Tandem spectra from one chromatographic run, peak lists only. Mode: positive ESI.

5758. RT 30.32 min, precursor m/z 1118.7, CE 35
1084.5 999
722.6 857
956.5 472
938.5 328
1102.9 210
525.4 187

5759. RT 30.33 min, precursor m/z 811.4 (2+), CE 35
736.6 999
680.2 489
737.6 240
788.5 149
1165.5 149
681.0 135
722.7 127
1164.5 103
666.1 101
1222.6 76
794.0 60
1065.6 60
1066.6 58
1221.5 51
793.2 50
728.0 49
787.8 43
308.3 37

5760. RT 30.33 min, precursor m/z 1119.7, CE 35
962.4 999
939.5 889
934.7 848
863.2 829
618.4 743
1029.2 599
1021.4 577
832.5 544
1008.8 520
759.1 415
1057.8 404
596.2 396
1101.4 393
1090.1 345
1001.6 333
685.2 140

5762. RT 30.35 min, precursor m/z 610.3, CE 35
397.3 999
448.2 972
398.3 248
449.2 235
577.3 222
195.1 143
436.1 136
365.2 112
368.2 93
578.3 90
236.1 68
366.2 37
592.3 34
174.1 29
434.3 27
437.2 27
369.2 24
591.3 22

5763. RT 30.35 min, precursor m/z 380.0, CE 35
311.9 999

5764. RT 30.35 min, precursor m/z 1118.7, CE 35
1100.6 999
956.5 806
938.5 464
665.5 432
1050.8 278
486.0 177

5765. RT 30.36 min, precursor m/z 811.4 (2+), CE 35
736.7 999
680.5 344
737.5 219
788.2 167
679.8 166
1164.6 128
1165.5 121
722.7 94
789.1 75
1221.6 64
665.9 61
1065.5 58
666.7 57
1066.5 56
1166.7 50
793.8 49
1222.6 48
793.1 45

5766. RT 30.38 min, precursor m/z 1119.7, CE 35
844.9 999
756.1 984
912.5 899
910.7 737
1052.4 717
836.5 618
817.2 578
542.4 502
1008.7 472
887.7 443
988.8 373
1036.3 372
818.2 299
682.3 222
797.9 212
923.1 199

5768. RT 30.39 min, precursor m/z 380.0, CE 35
311.9 999

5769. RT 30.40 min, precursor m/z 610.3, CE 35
397.3 999
448.2 962
449.3 289
398.3 287
577.3 210
195.1 159
436.1 134
368.2 126
365.3 116
578.3 112
236.2 86
366.3 60
437.3 43
592.3 41
434.2 38
591.3 35
174.2 29
224.2 29

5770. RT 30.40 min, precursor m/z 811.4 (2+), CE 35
736.7 999
680.1 467
737.5 234
788.2 199
1165.5 144
1164.6 141
666.1 138
722.6 126
681.0 114
789.0 77
793.4 59
1221.6 57
728.0 54
794.0 53
1065.5 48
1222.7 46
1066.5 46
994.4 41

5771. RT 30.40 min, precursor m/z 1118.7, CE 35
980.0 999
956.2 809
1056.8 703
1074.9 669
1022.9 653
1100.0 638
657.5 572
759.6 488
890.2 423
904.2 420
938.6 328
813.2 259
791.2 233
744.4 139

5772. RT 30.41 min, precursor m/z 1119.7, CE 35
1091.7 999
810.5 640
1101.2 625
946.8 450
437.6 275
620.3 262
503.1 232
895.3 230
819.5 214
697.5 203
939.2 191
701.5 182
751.2 163
1061.7 155
649.3 141
840.4 128
891.2 101
646.6 95

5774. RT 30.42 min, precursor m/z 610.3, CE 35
448.2 999
397.2 984
398.3 300
449.3 256
577.3 247
195.2 146
436.1 143
578.3 110
365.3 105
368.2 100
236.2 83
366.3 43
592.3 36
434.2 35
591.4 31
437.3 28
174.2 26
348.1 23

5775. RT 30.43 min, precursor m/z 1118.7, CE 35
904.5 999
872.1 736
1101.1 525
1045.5 425
682.3 368
599.0 337
809.2 317
826.4 281
1082.1 227
664.4 211
631.3 140
1073.1 112
520.6 82
1100.0 75

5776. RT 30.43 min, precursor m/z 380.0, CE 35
311.9 999

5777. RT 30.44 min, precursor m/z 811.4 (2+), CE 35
736.6 999
680.1 544
737.4 208
722.7 161
1164.5 156
788.6 150
666.2 136
1165.5 106
787.9 91
793.1 88
1065.5 83
680.9 78
1221.6 66
1222.6 56
1066.5 47
794.1 45
801.8 45
994.4 43

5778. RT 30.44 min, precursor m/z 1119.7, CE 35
938.8 999
880.3 698
681.6 367
678.9 350
1091.6 328
947.4 297
913.4 269
426.5 244
565.5 240
777.2 219
799.7 200
1101.4 176
773.6 143
940.6 126
568.1 114
1043.2 114
908.6 97
649.2 97

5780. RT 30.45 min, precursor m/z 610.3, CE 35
448.2 999
397.2 960
398.3 291
449.2 263
577.3 223
195.1 165
436.1 143
368.1 116
365.2 115
578.4 91
236.1 72
366.2 51
437.3 40
369.3 32
591.4 32
434.2 29
592.3 29
224.2 28

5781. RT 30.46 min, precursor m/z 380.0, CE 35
311.9 999

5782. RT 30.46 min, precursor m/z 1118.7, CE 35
1016.5 999
804.3 865
920.3 802
1013.2 605
852.5 586
784.5 439
869.2 398
324.3 390
397.5 299
503.4 286
381.5 194

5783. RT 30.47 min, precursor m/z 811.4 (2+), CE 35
736.7 999
680.1 422
737.5 228
788.2 214
1165.5 159
1164.5 130
680.9 115
793.6 100
666.6 97
722.7 92
788.9 73
1222.6 70
1066.5 58
723.4 51
1065.5 40
1166.5 40
728.5 39
727.7 35

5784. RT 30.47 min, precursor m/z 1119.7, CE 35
921.5 999
789.4 677
957.7 461
693.3 369
909.3 271
761.5 246
929.2 227

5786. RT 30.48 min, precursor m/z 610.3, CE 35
397.3 999
448.2 975
398.2 442
449.3 441
577.3 220
195.1 186
436.1 165
578.3 138
365.2 114
368.1 112
366.3 94
236.2 76
437.1 71
369.2 42
592.3 33
196.1 27
591.3 26
434.2 26

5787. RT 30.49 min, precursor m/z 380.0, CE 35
312.0 999

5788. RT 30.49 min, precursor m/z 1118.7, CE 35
1074.9 999
1039.4 913
1101.1 631
1091.4 592
794.4 414
1056.9 397
957.7 337
339.4 298
618.5 241

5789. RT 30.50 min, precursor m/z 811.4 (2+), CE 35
736.8 999
680.2 505
737.5 330
1165.6 170
788.3 156
722.8 116
1164.5 107
666.3 85
681.0 85
1222.6 78
789.0 77
1166.5 72
1066.6 64
666.9 63
794.0 51
728.2 51
802.1 43
1221.7 42

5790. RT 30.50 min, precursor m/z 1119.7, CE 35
810.9 999
795.1 503
841.5 315
745.2 285
683.5 207
1091.6 195
1101.4 187
921.5 184
706.4 163
1061.5 103
915.4 95
1078.9 91
667.5 87
682.1 37

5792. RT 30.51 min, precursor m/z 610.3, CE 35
448.2 999
397.3 982
449.2 263
398.3 234
577.3 210
436.2 127
195.2 125
368.2 119
578.4 115
365.2 106
236.2 77
366.3 51
592.2 36
437.2 32
174.2 29
369.3 27
224.2 24
380.4 24

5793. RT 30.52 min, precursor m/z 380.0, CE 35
311.9 999

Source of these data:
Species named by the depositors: Brassica oleracea var. capitata
Instrument: LTQ-FT (Thermo Fisher Scientific)
Sample: tissue: leaf; organism: Brassica oleracea var. capitata; cultivar: YR Seisyun; treatment: 0t compost
Project: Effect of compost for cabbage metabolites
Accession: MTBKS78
